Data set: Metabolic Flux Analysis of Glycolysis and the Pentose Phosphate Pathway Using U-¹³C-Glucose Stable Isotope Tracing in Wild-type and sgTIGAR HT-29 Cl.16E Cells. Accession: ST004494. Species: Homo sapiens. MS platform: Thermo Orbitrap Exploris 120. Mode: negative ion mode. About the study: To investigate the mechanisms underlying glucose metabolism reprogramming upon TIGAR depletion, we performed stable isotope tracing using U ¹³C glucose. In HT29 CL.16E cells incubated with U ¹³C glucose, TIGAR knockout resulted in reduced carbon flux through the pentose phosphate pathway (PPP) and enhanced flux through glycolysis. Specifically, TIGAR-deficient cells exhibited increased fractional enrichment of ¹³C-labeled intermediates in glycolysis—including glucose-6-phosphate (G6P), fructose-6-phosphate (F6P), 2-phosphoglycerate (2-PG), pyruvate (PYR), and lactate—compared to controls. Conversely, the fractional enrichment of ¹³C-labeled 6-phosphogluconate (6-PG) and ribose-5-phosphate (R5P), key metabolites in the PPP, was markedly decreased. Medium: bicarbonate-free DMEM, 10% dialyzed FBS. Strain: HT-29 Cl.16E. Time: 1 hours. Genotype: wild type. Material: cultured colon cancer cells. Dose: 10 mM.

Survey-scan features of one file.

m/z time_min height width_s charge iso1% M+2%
255.107 7.06 1.8e6 10 1 9 -
231.063 7.06 5.2e5 8 - - -
451.201 7.06 3.5e5 6 - - -
533.204 7.06 3.1e5 7 1 19 -
337.111 7.06 2.7e5 11 - - -
565.292 7.06 2.4e5 5 1 23 -
293.063 7.06 1.9e5 8 - - -
195.086 7.06 1.9e5 9 - - -
168.989 7.07 8.7e5 6 - - -
419.114 7.07 3.0e5 13 1 16 -
154.947 7.08 3.5e5 17 - - -
174.108 7.08 3.8e5 4 1 9 -
172.958 7.09 2.2e5 40 - - -
89.024 7.10 2.9e5 49 - - -
194.906 7.12 8.8e5 6 - - -
133.014 7.12 6.5e5 5 - - -
168.989 7.12 8.8e5 2 - - -
168.989 7.14 8.8e5 1 - - -
78.959 7.17 2.4e5 5 - - -
133.014 7.19 4.7e5 4 - - -
168.989 7.21 8.4e5 3 - - -
143.991 7.22 5.7e5 11 - - -
154.947 7.22 2.6e5 2 - - -
116.972 7.23 2.6e5 11 - - -
154.947 7.23 2.4e5 34 - - -
387.026 7.25 2.2e5 20 - - -
168.989 7.26 8.6e5 3 - - -
116.972 7.27 2.7e5 2 - - -
223.020 7.27 2.3e5 27 - - -
173.104 7.28 7.1e5 8 - - -
78.959 7.29 2.4e5 9 - - -
305.023 7.30 3.1e5 23 - - -
168.989 7.30 8.8e5 2 - - -
143.991 7.31 6.5e5 6 - - -
410.987 7.31 2.5e5 18 1 12 -
194.906 7.31 9.8e5 25 - - -
116.973 7.31 2.8e5 12 - - -
101.061 7.32 2.4e5 15 - - -
282.958 7.33 1.9e5 21 - - -
116.929 7.36 7.0e5 7 - - -
130.087 7.37 2.0e5 5 - - -
168.989 7.40 9.1e5 7 - - -
78.959 7.40 2.2e5 3 - - -
116.929 7.40 6.3e5 22 - - -
101.061 7.40 2.2e5 3 - - -
134.895 7.42 2.5e5 9 - - -
168.989 7.45 9.2e5 2 - - -
130.087 7.47 2.1e5 6 - - -
230.076 7.47 8.9e5 9 1 9 -
133.014 7.48 4.8e5 5 - - -
313.186 7.48 2.8e5 8 - - -
101.061 7.48 2.5e5 5 - - -
168.989 7.48 9.5e5 1 - - -
227.101 7.48 7.4e5 6 - - -
78.959 7.49 2.5e5 1 - - -
203.057 7.49 2.3e5 12 - - -
168.989 7.51 9.9e5 3 - - -
101.061 7.52 2.5e5 3 - - -
299.170 7.52 2.5e5 10 - - -
112.052 7.53 5.4e5 18 - - -
133.014 7.53 4.3e5 2 - - -
216.060 7.53 3.4e5 17 - - -
88.040 7.54 2.0e5 5 - - -
173.104 7.54 1.9e5 8 - - -
134.895 7.56 2.4e5 7 - - -
78.959 7.57 3.0e5 5 - - -
141.017 7.59 1.6e6 2 - - -
481.977 7.61 1.9e6 26 - - -
133.014 7.61 3.4e5 2 - - -
78.959 7.61 3.0e5 2 - - -
213.086 7.61 3.0e5 18 - - -
141.017 7.62 1.7e6 2 - - -
402.011 7.62 4.5e5 27 - - -
482.981 7.62 2.0e5 25 - - -
101.061 7.63 2.8e5 5 - - -
525.941 7.64 4.4e5 27 - - -
78.959 7.65 3.0e5 3 - - -
101.061 7.65 2.5e5 1 - - -
88.040 7.65 1.9e5 53 - - -
141.017 7.65 1.8e6 2 - - -
563.968 7.65 4.9e5 30 - - -
194.906 7.66 9.6e5 6 - - -
503.959 7.66 7.2e5 28 - - -
251.470 7.67 4.6e5 30 - - -
78.959 7.68 2.9e5 5 - - -
134.895 7.68 2.7e5 7 - - -
116.972 7.69 2.1e5 3 - - -
116.972 7.71 2.2e5 4 - - -
112.052 7.72 5.3e5 26 - - -
101.061 7.73 2.5e5 2 - - -
130.087 7.73 2.2e5 12 - - -
585.950 7.73 2.6e5 32 1 27 -
141.017 7.73 1.9e6 5 - - -
134.895 7.73 2.5e5 3 - - -
143.991 7.74 4.8e5 14 - - -
194.906 7.75 9.0e5 3 - - -
168.989 7.76 1.0e6 2 - - -
78.959 7.76 2.6e5 5 - - -
116.929 7.77 6.3e5 2 - - -
168.989 7.78 1.0e6 4 - - -
119.947 7.78 2.5e5 55 - - -
143.991 7.79 4.9e5 2 - - -
116.929 7.80 6.4e5 1 - - -
101.061 7.81 2.7e5 5 - - -
143.991 7.82 5.2e5 3 - - -
116.972 7.82 2.4e5 3 - - -
116.929 7.83 6.5e5 2 - - -
134.895 7.83 2.6e5 12 - - -
78.959 7.84 2.5e5 2 - - -
194.906 7.85 8.0e5 2 - - -
143.991 7.85 5.5e5 1 - - -
101.061 7.86 2.7e5 4 - - -
168.989 7.87 9.8e5 6 - - -
119.947 7.87 2.4e5 5 - - -
78.959 7.88 2.3e5 4 - - -
116.929 7.90 6.1e5 14 - - -
119.947 7.90 2.4e5 3 - - -
89.024 7.92 2.2e5 64 - - -
130.087 7.92 2.0e5 37 - - -
78.959 7.95 2.2e5 7 - - -
101.061 7.95 2.8e5 2 - - -
119.947 7.96 2.6e5 3 - - -
168.989 7.97 1.1e6 5 - - -
143.991 7.97 6.2e5 7 - - -
119.947 7.98 2.7e5 1 - - -
116.972 7.99 2.9e5 5 - - -
143.991 8.00 6.2e5 2 - - -
134.895 8.01 2.4e5 4 - - -
119.947 8.02 2.8e5 2 - - -
143.991 8.03 6.6e5 4 - - -
116.972 8.04 2.6e5 1 - - -
168.989 8.06 1.1e6 3 - - -
134.895 8.08 2.6e5 5 - - -
101.061 8.10 2.6e5 2 - - -
116.972 8.10 3.0e5 4 - - -
143.991 8.11 6.5e5 2 - - -
101.061 8.11 2.5e5 2 - - -
119.947 8.12 3.0e5 5 - - -
410.987 8.12 3.0e5 66 1 14 -
143.991 8.13 6.2e5 1 - - -
116.972 8.14 2.8e5 4 - - -
101.061 8.14 2.8e5 6 - - -
168.989 8.16 1.2e6 8 - - -
119.947 8.17 3.3e5 2 - - -
143.991 8.19 6.3e5 3 - - -
116.929 8.19 6.2e5 15 - - -
134.895 8.19 2.5e5 8 - - -
168.989 8.23 1.1e6 2 - - -
119.947 8.24 3.3e5 3 - - -
143.991 8.24 6.3e5 2 1 3 -
168.989 8.26 1.1e6 2 - - -
116.972 8.26 2.8e5 3 - - -
119.947 8.27 3.5e5 2 - - -
168.989 8.28 1.1e6 1 - - -
143.991 8.30 6.3e5 4 1 3 -
116.972 8.31 2.8e5 6 - - -
119.947 8.33 3.6e5 3 - - -
101.061 8.34 2.9e5 8 - - -
119.947 8.38 3.5e5 4 - - -
143.991 8.38 6.1e5 2 - - -
101.061 8.39 2.7e5 3 - - -
119.947 8.40 3.8e5 3 - - -
101.061 8.42 2.8e5 3 - - -
328.984 8.42 2.8e5 77 - - -
168.989 8.42 1.2e6 4 - - -
168.989 8.45 1.2e6 3 - - -
143.991 8.45 6.0e5 2 - - -
116.972 8.48 2.6e5 1 - - -
143.991 8.49 5.6e5 3 - - -
168.989 8.50 1.3e6 2 - - -
209.155 8.50 1.8e5 24 - - -
101.061 8.51 3.1e5 5 - - -
130.087 8.51 1.9e5 6 1 7 -
168.989 8.52 1.2e6 3 - - -
119.947 8.52 4.1e5 2 - - -
116.972 8.53 2.6e5 1 - - -
116.929 8.54 5.6e5 21 - - -
143.991 8.54 5.4e5 4 - - -
101.061 8.56 2.7e5 2 - - -
85.004 8.56 1.9e5 28 - - -
73.030 8.58 1.9e5 9 - - -
116.972 8.58 2.4e5 3 - - -
101.061 8.59 3.0e5 3 - - -
143.991 8.61 4.8e5 3 - - -
116.972 8.61 2.3e5 6 - - -
246.981 8.62 3.3e5 90 - - -
168.989 8.63 1.3e6 5 - - -
119.947 8.65 4.3e5 9 - - -
143.991 8.66 4.6e5 1 - - -
143.991 8.69 4.2e5 9 - - -
116.972 8.70 2.1e5 1 - - -
120.032 8.71 1.9e5 16 - - -
331.959 8.72 2.1e5 89 - - -
101.061 8.73 3.1e5 8 - - -
116.972 8.74 2.1e5 4 - - -
168.989 8.75 1.4e6 4 - - -
168.989 8.77 1.4e6 2 - - -
119.947 8.78 4.9e5 2 - - -
73.030 8.78 1.9e5 11 - - -
116.929 8.79 5.6e5 6 - - -
